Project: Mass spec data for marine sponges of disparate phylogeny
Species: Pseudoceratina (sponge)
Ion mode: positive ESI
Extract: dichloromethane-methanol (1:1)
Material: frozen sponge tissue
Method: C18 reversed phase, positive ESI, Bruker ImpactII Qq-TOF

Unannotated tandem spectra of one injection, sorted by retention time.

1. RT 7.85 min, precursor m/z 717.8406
mass/charge	218.105	224.990	226.989	240.973	276.885	278.884	280.882	292.881	293.884	294.879	295.883	296.877	297.879	318.914	333.890	347.868	350.970	352.969	354.966	361.921	376.949	378.947	380.945	714.848	715.843	717.841
intensity	0.03	0.04	0.04	0.02	0.05	0.09	0.03	0.27	0.03	0.66	0.05	0.26	0.02	0.03	0.02	0.02	0.04	0.09	0.05	0.02	0.08	0.18	0.07	0.03	0.62	1.00

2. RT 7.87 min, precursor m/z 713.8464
mass/charge	72.081	218.105	224.990	226.988	237.999	240.973	276.886	278.883	292.880	293.884	294.879	295.882	296.877	316.916	318.916	331.891	347.869	350.970	352.968	359.924	364.985	366.984	376.949	377.952	378.947	380.944	711.866	713.847
intensity	0.04	0.06	0.10	0.04	0.04	0.03	0.14	0.13	1.00	0.08	0.98	0.06	0.11	0.06	0.06	0.04	0.05	0.17	0.16	0.04	0.04	0.08	0.27	0.04	0.29	0.06	0.04	0.85

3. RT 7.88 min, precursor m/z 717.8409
mass/charge	72.081	218.104	224.991	226.988	276.885	278.883	280.882	292.880	293.884	294.878	295.881	296.876	318.915	347.868	350.970	352.968	354.965	366.983	376.949	378.947	379.950	380.945	714.852	715.843	717.840
intensity	0.03	0.03	0.03	0.04	0.03	0.07	0.04	0.25	0.02	0.59	0.06	0.23	0.03	0.02	0.03	0.09	0.03	0.03	0.07	0.16	0.02	0.06	0.03	0.63	1.00

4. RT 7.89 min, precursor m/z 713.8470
mass/charge	72.081	218.103	224.990	226.988	237.998	240.974	276.885	278.883	288.883	292.880	293.884	294.878	295.882	296.877	316.918	318.915	331.891	345.870	350.970	352.968	359.922	364.986	366.983	376.949	378.947	380.944	711.867	713.849
intensity	0.16	0.08	0.09	0.06	0.06	0.04	0.15	0.18	0.04	1.00	0.07	1.00	0.07	0.16	0.05	0.05	0.04	0.04	0.15	0.17	0.04	0.11	0.20	0.29	0.28	0.04	0.10	0.89

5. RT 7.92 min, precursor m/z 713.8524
mass/charge	72.081	197.967	218.104	224.990	226.989	237.998	240.973	276.886	278.884	292.881	293.886	294.879	295.882	296.877	316.916	318.914	350.971	352.968	364.986	366.984	376.950	378.948	711.865	713.852
intensity	0.22	0.04	0.06	0.10	0.06	0.07	0.05	0.17	0.23	0.94	0.07	0.93	0.05	0.15	0.05	0.06	0.15	0.12	0.14	0.23	0.31	0.26	0.13	1.00

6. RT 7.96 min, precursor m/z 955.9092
mass/charge	109.064	110.071	111.076	153.077	203.092	204.098	205.108	206.111	935.903	937.902	939.902	953.913	955.913
intensity	0.05	0.89	0.06	0.05	0.13	0.03	1.00	0.12	0.04	0.08	0.05	0.14	0.22

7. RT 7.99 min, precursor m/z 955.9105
mass/charge	109.064	110.071	111.077	203.092	204.097	205.108	206.112	935.902	937.903	939.899	953.913	955.912
intensity	0.05	1.00	0.10	0.11	0.04	0.99	0.12	0.05	0.06	0.04	0.15	0.24

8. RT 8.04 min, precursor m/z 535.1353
mass/charge	198.185	199.189	276.886	278.883	280.881	335.959	337.958	338.961	339.955	533.137	535.136
intensity	1.00	0.13	0.08	0.15	0.07	0.16	0.36	0.03	0.15	0.19	0.41

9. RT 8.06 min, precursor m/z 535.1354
mass/charge	198.185	199.188	276.885	278.883	280.881	335.959	337.957	338.960	339.955	533.137	535.135
intensity	1.00	0.12	0.09	0.15	0.07	0.15	0.33	0.04	0.12	0.17	0.38

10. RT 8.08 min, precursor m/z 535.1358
mass/charge	198.185	199.188	276.886	278.884	280.882	335.959	337.957	338.961	339.955	533.136	535.134
intensity	1.00	0.13	0.09	0.15	0.05	0.16	0.30	0.03	0.14	0.16	0.36

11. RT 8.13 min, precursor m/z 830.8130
mass/charge	153.030	157.061	171.040	240.972	242.970	276.885	278.883	292.881	293.886	294.879	295.880	296.877	297.879	319.880	321.888	332.860	345.871	347.870	349.868	351.974	534.946	536.944	538.947
intensity	0.05	0.04	0.18	0.05	0.05	0.05	0.07	0.47	0.05	1.00	0.10	0.39	0.04	0.04	0.10	0.05	0.06	0.14	0.05	0.05	0.06	0.13	0.06

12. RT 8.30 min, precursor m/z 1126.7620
mass/charge	376.259	377.263	378.266	394.270	751.511	752.514
intensity	1.00	0.22	0.03	0.03	0.25	0.12

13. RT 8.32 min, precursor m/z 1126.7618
mass/charge	376.259	377.263	394.271	751.513	752.514
intensity	1.00	0.21	0.03	0.22	0.11

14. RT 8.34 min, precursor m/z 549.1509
mass/charge	212.201	213.204	276.886	278.885	280.882	335.959	337.957	338.958	339.955	547.153	549.151
intensity	1.00	0.16	0.06	0.13	0.07	0.17	0.36	0.04	0.16	0.21	0.40

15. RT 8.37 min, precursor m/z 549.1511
mass/charge	212.200	213.204	276.886	278.884	280.882	335.959	337.958	338.959	339.955	547.153	549.151
intensity	1.00	0.14	0.07	0.16	0.07	0.18	0.32	0.04	0.15	0.21	0.42

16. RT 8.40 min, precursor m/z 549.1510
mass/charge	212.200	213.204	276.885	278.884	280.882	335.959	337.957	338.960	339.955	547.152	549.150
intensity	1.00	0.14	0.08	0.12	0.06	0.16	0.34	0.03	0.15	0.20	0.42

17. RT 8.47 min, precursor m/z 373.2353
mass/charge	208.143	209.128	218.129	275.175	292.202	293.185	302.186	373.234
intensity	0.12	0.36	0.14	0.17	0.43	0.16	0.35	1.00

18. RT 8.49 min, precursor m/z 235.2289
mass/charge	79.054	81.070	95.086	235.228
intensity	0.04	0.05	0.04	1.00

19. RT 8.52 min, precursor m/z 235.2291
mass/charge	81.070	214.206	235.229
intensity	0.05	0.05	1.00

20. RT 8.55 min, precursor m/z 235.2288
mass/charge	81.070	233.214	235.229
intensity	0.05	0.07	1.00

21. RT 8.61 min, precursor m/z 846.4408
mass/charge	119.085	120.089	129.055	135.080	147.065	281.138	415.211	416.215	417.219	432.238	433.242	437.193	438.197
intensity	1.00	0.09	0.04	0.30	0.06	0.10	0.81	0.19	0.03	0.40	0.10	0.50	0.14

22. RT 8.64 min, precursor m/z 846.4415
mass/charge	119.085	120.089	129.054	135.080	136.083	147.065	281.138	415.212	416.216	417.219	432.238	433.242	437.194	438.197
intensity	1.00	0.09	0.06	0.31	0.03	0.05	0.14	0.80	0.21	0.03	0.39	0.09	0.49	0.13

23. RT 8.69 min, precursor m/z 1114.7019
mass/charge	276.973	278.883	292.881	294.878	295.882	296.877	317.876	319.874	345.889	392.926	405.911	416.908	418.906	420.904	436.934	438.932	439.936	440.930	443.918	445.917	447.915	773.813	775.811	777.807	784.812	800.823	802.821	804.819
intensity	0.08	0.10	0.48	1.00	0.09	0.42	0.08	0.16	0.07	0.10	0.13	0.12	0.25	0.10	0.47	0.95	0.15	0.40	0.10	0.19	0.09	0.07	0.12	0.07	0.07	0.12	0.16	0.09

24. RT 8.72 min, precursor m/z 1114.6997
mass/charge	276.973	278.883	278.971	292.880	294.878	295.882	296.876	317.875	319.874	392.926	405.911	416.908	418.906	420.904	436.934	438.932	439.935	440.931	443.920	445.916	447.916	757.799	773.812	775.809	784.810	800.822	802.821	804.818
intensity	0.09	0.10	0.08	0.49	1.00	0.08	0.42	0.07	0.15	0.09	0.12	0.12	0.25	0.10	0.43	0.90	0.12	0.42	0.09	0.20	0.08	0.08	0.07	0.11	0.08	0.10	0.18	0.11

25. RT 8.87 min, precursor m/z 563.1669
mass/charge	226.216	227.219	276.886	278.883	280.881	335.959	337.957	339.955	561.170	563.167
intensity	1.00	0.14	0.10	0.14	0.06	0.17	0.32	0.12	0.19	0.40

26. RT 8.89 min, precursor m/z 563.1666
mass/charge	226.216	227.220	276.887	278.883	280.882	335.960	337.956	338.961	339.956	561.168	563.167
intensity	1.00	0.14	0.08	0.14	0.05	0.16	0.30	0.05	0.15	0.20	0.42

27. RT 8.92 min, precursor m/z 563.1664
mass/charge	226.216	227.220	276.886	278.883	280.882	335.959	337.957	338.960	339.955	561.168	563.168
intensity	1.00	0.17	0.08	0.14	0.06	0.16	0.36	0.04	0.15	0.20	0.43

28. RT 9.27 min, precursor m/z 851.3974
mass/charge	437.193	438.197	439.199	440.313
intensity	1.00	0.23	0.05	0.16

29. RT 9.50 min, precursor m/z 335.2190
mass/charge	335.183	335.219
intensity	0.26	1.00

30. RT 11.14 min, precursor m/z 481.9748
mass/charge	95.059	98.984	173.021	176.118	188.118	313.311	322.227	340.239	358.249	400.296	401.299
intensity	0.12	0.66	0.53	0.12	0.19	0.13	0.12	0.27	1.00	1.00	0.18
